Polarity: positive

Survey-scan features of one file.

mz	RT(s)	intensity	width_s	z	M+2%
482.425	769	5.1e0	5	-	-
103.963	769	4.1e0	4	-	-
517.371	769	1.1e1	5	-	-
102.127	769	7.1e0	4	-	-
182.966	770	3.8e1	4	-	-
337.279	770	3.5e1	8	-	-
243.890	770	2.7e1	9	-	-
340.365	770	1.2e1	4	-	-
207.029	770	3.0e0	5	-	-
451.371	770	9.1e0	4	-	-
142.993	771	1.6e1	7	-	-
274.865	771	1.0e1	4	-	-
183.975	771	5.1e0	7	-	-
387.801	771	4.1e0	6	-	-
109.966	771	4.1e0	3	-	-
165.990	772	2.6e1	3	-	-
124.962	772	1.0e1	3	-	-
108.020	772	4.1e0	4	-	-
472.273	772	3.0e0	4	-	-
289.901	772	3.0e0	4	-	-
241.892	772	3.3e1	6	-	-
223.988	772	1.9e1	4	-	-
195.992	772	8.1e0	9	-	-
284.919	773	1.7e1	6	-	-
509.289	773	1.5e1	7	-	-
285.917	773	8.1e0	7	-	-
339.162	773	6.1e0	3	-	-
350.312	773	4.8e0	6	-	-
624.630	773	3.0e0	4	-	-
229.141	774	4.8e0	5	-	-
149.989	774	4.1e0	5	-	-
101.506	774	7.4e0	3	-	-
186.971	775	3.6e1	3	-	-
140.960	775	2.0e1	14	-	-
114.016	775	7.1e0	3	-	-
183.956	775	5.1e0	2	-	-
124.957	775	8.1e0	4	-	-
240.889	775	7.1e0	3	-	-
562.209	775	5.1e0	5	-	-
185.984	775	5.1e0	4	-	-
128.955	776	1.8e1	8	-	-
286.909	776	8.1e0	6	-	-
491.273	776	5.1e0	5	-	-
342.286	776	3.0e0	4	-	-
102.092	776	6.1e0	3	-	-
109.022	776	5.1e0	5	-	-
182.191	776	4.1e0	4	-	-
267.984	776	3.0e0	3	-	-
101.011	777	9.9e0	8	-	-
722.499	777	4.1e0	4	-	-
164.001	777	4.1e0	3	-	-
182.965	777	3.6e1	6	-	-
241.891	777	3.0e1	6	-	-
202.989	777	6.1e0	5	-	-
663.466	777	5.1e0	5	-	-
108.021	777	5.1e0	4	-	-
439.373	777	5.1e0	5	-	-
243.889	778	3.3e1	7	-	-
363.317	778	1.4e1	5	-	-
424.369	778	7.1e0	5	-	-
145.956	779	2.2e1	5	-	-
101.073	779	1.5e1	3	-	-
285.933	779	7.1e0	3	-	-
252.872	779	3.0e0	6	-	-
138.962	780	8.1e0	3	-	-
407.344	780	7.2e0	4	-	-
149.030	780	6.1e0	12	-	-
165.989	780	1.9e1	5	-	-
722.510	781	5.1e0	5	-	-
111.916	781	5.7e0	5	-	-
101.012	782	8.1e0	17	-	-
117.959	782	1.1e1	5	-	-
159.973	782	1.0e1	6	-	-
188.985	782	9.1e0	3	-	-
364.328	782	4.6e0	5	-	-
182.199	782	4.1e0	3	-	-
165.986	783	2.4e1	9	-	-
114.017	783	8.1e0	3	-	-
196.005	784	7.1e0	5	-	-
101.968	784	7.1e0	4	-	-
114.974	784	4.5e0	4	-	-
113.016	784	3.0e1	34	-	-
341.270	784	1.3e1	4	-	-
319.283	784	5.1e0	4	-	-
531.253	784	4.1e0	3	-	-
241.891	785	2.7e1	5	-	-
140.956	785	1.6e1	5	-	-
101.072	785	1.3e1	11	-	-
130.966	785	1.2e1	6	-	-
248.873	785	4.1e0	5	-	-
140.996	785	3.2e1	11	-	-
102.128	785	7.1e0	3	-	-
100.013	786	1.7e1	24	-	-
365.837	786	3.0e0	4	-	-
341.352	786	3.0e0	6	-	-
385.303	787	1.4e1	7	-	-
161.980	787	6.7e0	7	-	-
111.966	787	5.1e0	7	-	-
154.969	787	2.7e1	7	-	-
531.389	787	8.4e0	5	-	-
114.020	787	8.1e0	6	-	-
417.241	788	1.2e1	4	-	-
468.376	788	5.1e0	5	-	-
658.515	788	4.1e0	6	-	-
109.019	788	4.1e0	3	-	-
137.972	788	1.4e1	4	-	-
507.341	788	5.1e0	4	-	-
110.911	788	4.1e0	3	-	-
223.991	789	2.5e1	12	-	-
435.265	789	7.1e0	4	-	-
112.106	789	6.2e0	2	-	-
271.869	789	4.1e0	5	-	-
350.330	789	7.1e0	4	-	-
575.428	789	6.1e0	4	-	-
272.886	789	5.1e0	5	-	-
128.953	790	1.3e1	4	-	-
291.890	790	5.1e0	5	-	-
658.501	790	4.1e0	4	-	-
663.447	790	3.0e0	3	-	-
125.971	790	1.0e1	3	-	-
145.955	791	2.0e1	5	-	-
101.508	791	1.3e1	20	-	-
258.912	791	9.1e0	4	-	-
155.973	791	5.1e0	4	-	-
149.956	791	5.1e0	3	-	-
375.273	791	3.0e0	4	-	-
142.991	792	2.0e1	10	-	-
341.270	792	7.1e0	4	-	-
551.360	792	6.1e0	4	-	-
111.878	792	3.0e0	3	-	-
138.979	792	1.3e1	3	-	-
163.993	792	8.1e0	5	-	-
108.020	792	6.8e0	9	-	-
140.471	792	4.1e0	5	-	-
245.883	793	2.0e1	7	-	-
137.964	793	9.1e0	6	-	-
286.910	794	1.1e1	4	-	-
114.017	794	8.1e0	6	-	-
110.977	794	6.1e0	3	-	-
145.959	795	2.1e1	6	-	-
284.918	795	1.7e1	6	-	-
144.986	795	1.1e1	6	-	-
102.510	795	5.1e0	8	-	-
575.401	795	5.1e0	4	-	-
100.015	795	1.8e1	9	-	-
537.192	795	1.4e1	3	-	-
100.958	795	8.1e0	3	-	-
111.972	795	5.7e0	4	-	-
151.982	795	4.1e0	5	-	-
115.965	796	2.4e1	4	-	-
102.130	797	1.0e1	4	-	-
114.021	797	7.1e0	6	-	-
312.262	797	3.6e1	5	-	-
270.097	797	1.9e1	3	-	-
537.184	797	1.7e1	6	-	-
145.952	798	2.3e1	3	-	-
487.366	798	1.4e1	7	-	-
101.072	798	1.3e1	7	-	-
149.950	798	3.2e0	4	-	-
483.270	798	2.5e1	3	-	-
128.953	798	1.5e1	4	-	-
312.267	799	3.9e1	4	-	-
159.972	799	7.1e0	6	-	-
140.997	799	3.8e1	16	-	-
112.087	799	4.1e0	3	-	-
541.196	800	1.8e1	11	-	-
117.962	800	1.4e1	8	-	-
165.992	800	1.9e1	5	-	-
274.875	800	9.1e0	4	-	-
337.277	801	2.4e1	5	-	-
505.254	801	2.3e1	7	-	-
161.983	801	5.7e0	7	-	-
149.947	801	4.1e0	3	-	-
483.272	802	2.2e1	2	-	-
539.201	803	3.4e1	3	-	-
100.961	803	7.1e0	7	-	-
291.110	803	5.1e0	7	-	-
103.954	803	4.2e0	6	-	-
223.994	803	2.3e1	5	-	-
109.519	803	7.1e0	4	-	-
271.099	804	1.4e1	6	-	-
125.970	804	1.1e1	6	-	-
224.987	804	7.1e0	4	-	-
241.889	805	3.0e1	3	-	-
101.013	805	8.7e0	3	-	-
160.977	805	6.1e0	4	-	-
641.107	805	5.9e0	4	-	-
108.022	806	7.1e0	3	-	-
113.968	806	2.6e1	8	-	-
284.917	806	1.4e1	6	-	-
117.965	806	1.0e1	5	-	-
196.003	806	9.0e0	5	-	-
128.958	807	1.3e1	2	-	-
130.972	807	1.0e1	4	-	-
145.958	807	2.0e1	3	-	-
100.013	807	1.6e1	7	-	-
506.262	807	9.1e0	5	-	-
186.976	808	3.7e1	7	-	-
141.984	808	3.2e1	4	-	-
167.989	808	7.1e0	5	-	-
